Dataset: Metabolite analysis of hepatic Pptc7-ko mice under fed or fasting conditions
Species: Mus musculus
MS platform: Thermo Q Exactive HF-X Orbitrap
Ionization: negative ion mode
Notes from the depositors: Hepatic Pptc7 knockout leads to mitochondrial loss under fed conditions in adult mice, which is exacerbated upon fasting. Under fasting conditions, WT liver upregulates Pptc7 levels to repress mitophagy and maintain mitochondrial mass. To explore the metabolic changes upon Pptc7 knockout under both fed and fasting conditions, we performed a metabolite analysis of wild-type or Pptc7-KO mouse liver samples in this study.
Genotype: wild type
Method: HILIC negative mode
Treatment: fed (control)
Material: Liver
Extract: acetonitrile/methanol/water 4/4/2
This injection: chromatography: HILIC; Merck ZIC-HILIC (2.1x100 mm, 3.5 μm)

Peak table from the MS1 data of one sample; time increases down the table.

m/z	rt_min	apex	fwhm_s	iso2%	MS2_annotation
143.9905	0.19	7.9e6	29	-
141.0160	0.30	5.5e7	30	-
155.0008	0.30	4.1e7	30	-
314.9276	0.33	6.8e6	26	-
521.2654	0.35	5.7e6	3	-
355.1582	0.40	2.7e7	3	3
421.2263	0.40	6.8e6	2	-
363.0176	0.41	5.5e6	3	-
321.2100	0.42	4.5e7	2	4
473.2821	0.42	4.5e7	2	11
365.2361	0.42	5.8e6	2	-
293.1789	0.43	5.0e8	2	4
465.3038	0.43	4.6e8	2	3
337.2051	0.43	1.2e8	2	-
479.3196	0.43	1.2e7	2	-
547.3072	0.43	5.1e6	2	-
493.3354	0.43	4.7e6	2	-
265.1476	0.44	1.1e9	2	5
309.1738	0.44	1.5e8	2	-
381.2313	0.44	7.8e7	2	3
463.2882	0.44	1.8e7	2	-
477.3038	0.44	9.9e6	2	-
264.8684	0.44	7.9e6	2	-
347.1507	0.44	7.1e6	2	-
350.1248	0.44	6.1e6	2	-
265.4236	0.44	5.4e6	2	-
353.1999	0.45	8.3e7	2	-
425.2575	0.45	5.5e7	2	-
450.2892	0.45	1.2e7	2	-
119.0339	0.45	7.3e6	2	-
371.1529	0.45	6.6e6	5	-
339.1995	0.46	1.7e9	2	4
397.2260	0.46	3.9e7	2	-
432.2782	0.46	3.2e7	3	-
469.2835	0.46	2.8e7	2	-
421.2025	0.46	1.5e7	2	-
338.7954	0.46	1.4e7	2	-
588.4662	0.46	9.2e6	2	-
339.5986	0.46	8.1e6	2	-
574.4506	0.46	6.7e6	2	-
183.0105	0.46	6.3e6	3	-
409.2263	0.46	6.1e6	2	-
481.2990	0.46	6.0e6	3	-
339.6121	0.46	4.8e6	2	-
325.1840	0.46	7.1e8	2	4
311.1684	0.46	3.5e8	2	4
441.2522	0.46	1.9e7	2	-
513.3095	0.46	1.6e7	2	-
616.4614	0.46	1.5e7	2	-
485.2801	0.46	1.2e7	4	-
602.4457	0.46	9.0e6	2	-
82.9531	0.46	7.7e6	29	-
407.1872	0.46	7.0e6	2	-
397.2048	0.46	6.7e6	4	-
324.8044	0.46	5.1e6	2	-
459.3267	0.46	4.8e6	3	-
250.1446	0.46	4.4e6	2	-
297.1526	0.47	6.9e7	2	4
301.1592	0.47	4.5e7	2	-
618.4771	0.47	3.8e7	2	-
405.2215	0.47	1.9e7	3	-
252.0729	0.47	1.8e7	2	-
233.1542	0.47	1.5e7	2	-
714.4518	0.47	1.3e7	2	-
700.4361	0.47	1.1e7	2	-
557.3357	0.47	9.5e6	2	-
686.4208	0.47	8.4e6	2	-
337.1840	0.47	8.0e6	3	-
116.9275	0.47	7.9e6	33	-
529.3049	0.47	5.9e6	2	-
632.4920	0.47	5.6e6	2	-
567.2995	0.47	5.2e6	4	-
323.1681	0.47	5.2e6	2	-
235.9531	0.47	4.9e6	2	-
655.4208	0.47	4.8e6	2	-
205.1591	0.47	4.5e6	2	-
437.2400	0.48	5.2e7	4	-
390.2394	0.48	4.0e7	2	-
244.1008	0.48	2.4e7	2	-
604.4615	0.48	1.5e7	2	-
236.0957	0.48	1.2e7	2	-
211.1333	0.48	1.2e7	2	-
373.7764	0.48	1.1e7	3	-
399.2202	0.48	7.1e6	4	-
296.0992	0.48	6.4e6	2	-
497.2940	0.48	5.6e6	3	-
499.3094	0.48	5.1e6	2	-
590.4456	0.48	4.4e6	2	-
374.2445	0.49	1.7e9	3	3
434.2656	0.49	1.9e8	3	4
417.2503	0.49	2.6e7	3	-
275.1683	0.49	1.2e7	2	-
355.1944	0.49	1.1e7	3	-
89.0233	0.49	9.8e6	30	-
749.4968	0.49	9.2e6	2	-
374.7072	0.49	6.8e6	3	-
239.0592	0.49	6.6e6	4	-
197.0965	0.49	6.5e6	2	-
417.3217	0.50	4.9e7	2	-
172.9571	0.50	3.5e7	4	-
289.9619	0.50	3.3e7	3	16
410.2210	0.50	1.4e7	3	34
569.3150	0.50	9.2e6	3	-
165.9782	0.50	8.1e6	3	-
254.9606	0.50	7.8e6	2	-
276.0696	0.50	7.1e6	2	-
154.9464	0.50	5.9e6	4	-
232.9786	0.50	5.4e6	3	-
301.2170	0.51	3.6e8	3	-
678.4848	0.51	6.7e7	2	-
389.2906	0.51	6.1e7	2	-
676.4689	0.51	3.8e7	2	-
385.2358	0.51	1.3e7	2	-
413.1971	0.51	9.1e6	2	-
82.9531	0.51	8.3e6	4	-
430.2629	0.51	7.9e6	2	-
448.2734	0.51	7.6e6	5	-
383.2200	0.51	6.5e6	3	-
303.2326	0.52	4.9e8	2	2
349.0020	0.52	1.4e8	3	3
473.2176	0.52	1.2e8	2	5
432.2209	0.52	4.0e7	2	-
674.4535	0.52	3.6e7	2	-
434.2377	0.52	2.0e7	2	-
717.4367	0.52	1.7e7	2	-
267.1136	0.52	1.2e7	2	-
269.0450	0.52	1.1e7	4	-
239.1284	0.52	1.0e7	3	-
381.2043	0.52	9.9e6	2	-
388.2525	0.52	9.7e6	2	-
456.2025	0.52	8.5e6	3	-
715.4201	0.52	8.5e6	2	-
280.1223	0.52	7.3e6	2	-
428.2473	0.52	6.6e6	2	-
410.2373	0.52	6.6e6	3	-
449.1734	0.52	6.5e6	3	29
395.1889	0.52	4.6e6	4	-
281.2483	0.52	4.6e8	2	-
299.2014	0.52	4.6e8	2	-
327.2326	0.52	4.6e8	2	2
283.2639	0.52	3.1e8	2	-
329.2484	0.52	6.6e7	2	-
248.1323	0.52	5.8e7	2	5
275.1434	0.52	5.6e7	2	-
400.2158	0.52	5.3e7	3	-
402.2316	0.52	5.1e7	2	-
305.2482	0.52	2.7e7	2	-
362.2367	0.52	1.5e7	2	-
309.2795	0.52	1.5e7	2	-
331.2639	0.52	1.4e7	2	-
386.2371	0.52	1.4e7	3	-
337.3108	0.52	1.4e7	2	-
208.1006	0.52	1.2e7	2	-
695.4526	0.52	1.1e7	2	-
355.2638	0.52	1.1e7	2	-
357.2796	0.52	8.7e6	2	-
658.5160	0.52	8.6e6	2	-
269.2485	0.52	7.7e6	3	-
387.1479	0.52	7.6e6	3	-
363.2517	0.52	6.4e6	3	-
365.2669	0.52	6.4e6	4	-
360.2211	0.52	6.0e6	2	-
657.5056	0.52	5.5e6	2	-
346.1687	0.52	5.2e6	2	-
408.2210	0.52	5.0e6	3	-
255.2327	0.53	5.7e8	2	1
279.2327	0.53	1.4e8	2	-
253.2170	0.53	4.9e7	2	-
277.2169	0.53	2.3e7	2	-
371.1530	0.53	2.3e7	4	-
669.4371	0.53	1.2e7	2	-
342.1738	0.53	8.9e6	2	-
330.1741	0.53	8.8e6	2	-
409.2362	0.53	8.6e6	2	-
141.0547	0.53	8.6e6	2	-
351.2207	0.53	7.6e6	2	-
398.2003	0.53	7.1e6	2	-
630.4847	0.53	7.0e6	2	-
353.3057	0.53	5.4e6	2	-
267.2329	0.53	5.1e6	2	-
241.2169	0.53	4.9e6	2	-
386.2008	0.53	4.9e6	2	-
344.1896	0.53	4.5e6	2	-
317.2120	0.53	4.4e6	3	-
374.2004	0.54	3.2e7	2	-
273.9847	0.54	2.5e7	3	8
227.2012	0.54	1.6e7	2	-
297.2431	0.54	1.6e7	2	-
344.1532	0.54	1.4e7	3	-
394.1689	0.54	8.9e6	2	-
337.2359	0.54	8.6e6	2	-
488.2377	0.54	7.9e6	2	-
199.1696	0.54	5.0e6	3	-
112.9845	0.55	4.7e9	3	-
248.9600	0.55	1.9e8	2	-
226.9779	0.55	1.5e8	3	-
68.9946	0.55	7.6e7	3	-
150.0010	0.55	6.7e7	2	4
384.9348	0.55	2.9e7	2	-
372.1845	0.55	2.6e7	2	-
154.9728	0.55	1.9e7	2	-
197.9625	0.55	1.5e7	2	-
520.9094	0.55	1.4e7	2	-
264.9340	0.55	1.1e7	2	-
764.5506	0.55	7.5e6	2	-
333.0071	0.56	5.5e7	2	-
157.1225	0.56	1.9e7	2	-
202.0537	0.56	1.2e7	2	-
321.0434	0.56	9.6e6	2	-
98.9479	0.56	9.0e6	3	-
628.5031	0.56	8.2e6	2	-
492.2784	0.56	7.2e6	3	-
113.2785	0.56	5.0e6	3	-
253.0500	0.56	4.7e6	3	-
496.2734	0.57	2.4e7	3	-
865.5024	0.57	1.9e7	2	-
358.1689	0.57	7.3e6	2	-
494.2944	0.57	6.7e6	2	-
242.1758	0.58	8.3e7	2	-	C13H24NO3-
385.2230	0.58	2.3e7	2	-
371.2072	0.58	1.1e7	2	-
293.1760	0.58	8.0e6	3	-
270.2072	0.58	5.3e6	2	-
297.1340	0.59	7.6e7	3	-	C15H21O6-
762.5080	0.59	2.5e7	7	-	PE 38:6, C43H74NO8P [M-H]-
357.1553	0.59	2.1e7	3	3	C17H25O8-
596.2875	0.59	8.6e6	2	-
163.0603	0.59	5.3e6	3	-
619.2887	0.59	5.0e6	2	-
329.1901	0.59	5.0e7	2	4
194.9879	0.61	1.3e7	8	-
411.1269	0.61	6.5e6	4	-	C17H22F3O8-
154.9728	0.61	5.4e6	4	-
141.0159	0.62	9.4e7	6	1
156.9899	0.63	4.9e6	6	-
197.9625	0.64	1.3e7	7	-
146.9650	0.65	3.8e7	10	-
188.9856	0.65	1.9e7	4	5	C6H5O5S-
766.5394	0.65	7.7e6	7	13
738.5082	0.65	6.2e6	7	-
112.9846	0.70	1.1e9	6	-
68.9947	0.70	1.6e7	5	-
157.1225	0.71	5.8e6	3	-
100.9326	0.71	4.9e6	9	-
130.9432	0.71	4.6e6	9	-
333.0072	0.72	2.5e7	4	4
112.9068	0.73	7.0e6	5	-
204.9806	0.73	1.4e7	3	-	C6H5O6S-
292.9457	0.78	4.4e6	17	-
172.9571	0.79	2.6e7	56	-
310.9019	0.79	1.1e7	16	-
292.8913	0.79	8.9e6	17	-
233.9238	0.79	4.7e6	18	8
181.9909	0.83	4.7e6	5	5
349.0021	0.85	8.9e7	4	4
232.8588	0.85	1.4e7	5	13
229.0574	0.89	3.1e7	3	1	C7H9N4O5-
188.0016	0.91	4.8e6	3	4	C6H6NO4S-
297.1341	0.96	1.3e8	3	2	C15H21O6-
163.0603	0.96	1.0e7	4	-	C6H11O5-
360.1298	0.96	8.4e6	4	3
357.1553	0.97	4.1e7	3	3	C17H25O8-
124.9904	0.97	1.3e7	6	4
333.1108	0.97	5.0e6	5	33
242.1758	1.03	4.5e7	15	1	C13H24NO3-
333.0072	1.05	6.3e7	4	4	C15H9O7S-
129.0547	1.10	6.4e6	9	-	C6H9O3-
248.0786	1.16	6.7e6	7	-	C10H10N5O3-
134.0462	1.17	1.9e7	8	-
111.0190	1.17	1.5e7	8	-
308.0999	1.17	4.6e6	7	-	C12H14N5O5-
84.9501	1.19	6.5e6	6	-
82.9531	1.20	1.9e7	6	-
114.9352	1.26	5.1e6	58	-
110.9570	1.30	4.4e7	6	10
110.9747	1.34	3.7e7	6	5	CH3O4S-
512.2685	1.37	1.3e8	11	-
212.0017	1.41	3.0e7	5	4	C8H6NO4S-
499.2927	1.48	1.1e7	16	-
498.2896	1.54	3.6e7	18	-
210.0072	1.54	5.2e6	14	-	C5H8NO6S-
146.9650	1.60	8.3e7	25	1
143.9905	1.60	9.6e6	38	1
244.8969	1.60	7.2e6	7	-
106.9798	1.80	9.8e6	8	5
156.9625	1.81	6.7e7	6	9
204.9806	1.89	5.3e6	6	4	C6H5O6S-
200.0016	1.91	6.1e6	8	4	C7H6NO4S-
121.0285	1.91	6.0e6	19	-
101.0233	1.94	1.2e7	15	-	C4H5O3-
514.2841	1.97	2.6e8	10	5
596.2875	1.97	4.7e6	11	9
210.0436	1.98	9.8e6	10	5	C6H12NO5S-
117.0547	2.17	2.1e7	19	-	C5H9O3-
116.9275	2.21	1.4e7	27	-
293.8908	2.22	8.0e6	16	-
173.0083	2.22	5.3e6	49	-
232.9243	2.23	8.8e7	28	-
310.9018	2.23	4.8e7	16	-
292.8913	2.23	3.9e7	16	-
255.2327	2.23	1.8e7	35	2
292.9456	2.23	1.7e7	17	-
233.9238	2.23	1.3e7	27	7
370.8684	2.23	1.2e7	13	-
311.9013	2.23	9.4e6	16	-
234.9212	2.23	9.2e6	24	-
329.1901	2.23	7.4e6	36	-
73.0284	2.23	6.1e6	6	-
142.9976	2.23	5.3e6	45	-	C5H3O5-
294.8878	2.23	5.0e6	16	-
99.0077	2.24	1.3e7	10	-
283.2640	2.24	1.1e7	36	-
131.0340	2.24	7.2e6	8	-
172.0971	2.25	1.1e7	21	-
404.0332	2.25	7.0e6	13	-
312.8983	2.25	6.4e6	16	-
129.0183	2.25	5.2e6	46	-	C5H5O4-
232.9786	2.33	5.4e6	39	-
314.9276	2.33	9.3e6	26	-
266.0893	2.33	6.2e6	22	-
434.8609	2.33	6.1e6	54	17
140.0092	2.33	5.5e6	14	-
374.8941	2.33	5.0e6	58	13
514.2841	2.34	2.8e8	19	4
147.0289	2.37	5.8e6	10	-
326.1103	2.41	2.1e7	22	-
596.2875	2.41	5.3e6	18	-
134.0462	2.42	4.2e7	24	-
329.0848	2.49	7.3e6	16	-
302.0659	2.50	5.7e6	10	31
117.0547	2.63	1.1e7	26	-	C5H9O3-
75.0077	2.82	7.6e6	26	-
103.0026	2.82	6.2e6	25	-
385.2229	2.94	6.3e6	24	3	C20H33O7-
254.9813	3.07	2.2e7	21	5	C6H7O9S-
135.0302	3.18	8.1e7	22	-
243.0619	3.27	7.6e7	23	1
306.0577	3.27	3.0e7	23	2
325.0650	3.27	6.5e6	21	-
303.0831	3.27	5.9e6	22	-
381.0060	3.27	5.5e6	21	6
87.0077	3.36	2.4e7	33	-
151.0252	3.82	1.2e8	26	-	C5H3N4O2-
152.0285	4.03	6.3e6	25	-
329.1902	4.23	1.0e7	53	4
94.9796	4.36	5.6e6	45	-
103.0390	4.55	6.8e7	64	-	C4H7O3-
78.9178	4.71	5.5e7	22	-
270.9457	4.71	1.3e7	21	-
272.9437	4.71	1.2e7	21	-
80.9158	4.74	6.3e7	22	-
173.0083	4.75	1.4e7	56	-
112.9869	4.79	5.6e6	70	-
111.0077	4.80	5.8e6	73	-	C5H3O3-
142.9976	4.83	2.0e7	61	-	C5H3O5-
129.0183	4.83	8.8e6	74	-	C5H5O4-
99.0077	4.83	6.8e6	79	-
166.0171	5.28	5.0e7	42	-	C4H8NO4S-
223.0818	5.28	2.2e7	21	-	C8H15O7-
163.0604	5.28	4.6e6	20	-	C6H11O5-
514.2843	6.11	4.0e7	61	4
790.5387	6.21	4.4e6	20	17	PE 40:6, C45H78NO8P [M-H]-
788.5238	6.22	5.8e6	18	-
766.5392	6.45	1.3e7	22	14
764.5205	6.45	9.2e6	27	-
762.5083	6.49	4.0e7	16	-	PE 38:6, C43H74NO8P [M-H]-
738.5080	6.59	1.1e7	14	-	PE 36:4, C41H74NO8P [M-H]-
714.5079	6.82	8.9e6	8	17	PE 34:2, C39H74NO8P [M-H]-
178.0171	6.82	7.1e6	28	-	C5H8NO4S-
155.0008	6.87	5.1e7	339	-
146.9650	6.90	5.9e7	99	-
254.0151	6.93	4.3e7	175	-
172.9571	6.98	4.2e7	31	-
154.9465	6.98	6.9e6	32	-
232.9786	6.98	6.9e6	27	-
885.5501	7.02	5.0e7	5	16
883.5338	7.02	4.6e6	6	-
864.5762	7.05	2.4e7	7	27
868.6066	7.05	6.7e6	7	-	C48H87NO10P-
857.5187	7.06	1.6e7	5	24
840.5762	7.07	2.2e7	6	-
236.0044	7.08	2.0e7	43	-
842.5900	7.08	1.0e7	6	-
196.0278	7.08	8.0e6	12	-	C5H10NO5S-
844.6071	7.09	1.2e7	6	18	C46H87NO10P-
814.5609	7.09	5.6e6	6	-
816.5771	7.12	5.5e7	5	-	C42H80NO8P [M+CH3COO]-
742.5396	7.12	6.3e6	6	-
124.9904	7.14	6.5e6	6	-
833.5191	7.14	5.8e6	4	19	PI 34:2, C43H79O13P [M-H]-
267.0733	7.16	1.8e7	6	1
232.9243	7.17	1.5e7	8	-
143.9905	7.22	8.9e6	300	-
223.0196	7.29	6.4e6	34	-
156.9900	7.31	8.1e6	37	-
892.6069	7.33	6.3e6	3	18
890.5917	7.33	4.6e6	3	-
868.6069	7.35	7.8e6	4	14	C48H87NO10P-
864.5766	7.36	2.5e7	3	27
152.0014	7.36	1.1e7	5	5	C3H6NO4S-
